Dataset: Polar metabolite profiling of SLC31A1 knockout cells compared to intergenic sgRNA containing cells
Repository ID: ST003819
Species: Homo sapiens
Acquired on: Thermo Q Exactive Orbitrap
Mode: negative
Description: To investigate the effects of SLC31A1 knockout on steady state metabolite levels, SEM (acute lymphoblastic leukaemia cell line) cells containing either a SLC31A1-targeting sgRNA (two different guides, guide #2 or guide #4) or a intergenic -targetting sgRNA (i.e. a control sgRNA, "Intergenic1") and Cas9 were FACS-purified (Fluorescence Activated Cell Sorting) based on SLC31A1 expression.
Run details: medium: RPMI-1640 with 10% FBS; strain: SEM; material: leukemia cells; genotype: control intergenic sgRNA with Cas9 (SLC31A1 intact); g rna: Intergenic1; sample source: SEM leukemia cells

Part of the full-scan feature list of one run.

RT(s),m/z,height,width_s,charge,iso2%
270,202.014,1.8e6,17,-,-
270,200.983,1.8e6,26,-,-
270,261.989,1.8e6,10,-,-
271,241.974,1.6e6,24,-,-
271,204.998,1.4e6,8,-,-
274,178.987,2.3e6,25,-,-
275,229.016,1.8e6,33,-,-
275,263.972,1.4e6,10,-,-
276,307.129,2.2e6,52,-,-
276,108.003,1.6e6,17,-,-
276,259.096,1.2e6,10,-,-
276,84.975,1.1e6,10,-,-
278,110.993,2.1e6,6,-,-
278,176.018,1.9e6,32,-,-
279,353.974,2.0e6,9,-,-
279,141.985,1.9e6,26,-,-
282,205.982,2.0e6,30,-,-
282,126.986,1.8e6,38,-,-
284,242.004,1.6e6,8,-,-
285,217.982,2.1e6,46,-,-
286,307.126,1.8e6,29,-,-
286,302.014,1.5e6,13,-,-
288,216.998,1.5e6,10,-,-
292,310.977,1.8e6,40,-,-
293,213.987,1.9e6,9,-,-
293,236.968,1.8e6,21,-,-
294,141.985,2.2e6,5,-,-
294,94.981,1.7e6,8,-,-
296,198.986,1.8e6,16,-,-
297,208.974,2.4e6,40,-,-
298,108.003,1.6e6,36,-,-
301,178.987,2.1e6,17,-,-
301,202.014,2.0e6,15,-,-
301,136.994,2.0e6,9,-,-
301,219.983,1.7e6,33,-,-
302,76.748,1.9e6,67,-,-
304,263.972,2.0e6,13,-,-
304,156.996,1.9e6,32,-,-
304,176.017,1.8e6,17,-,-
306,306.843,2.2e6,63,-,-
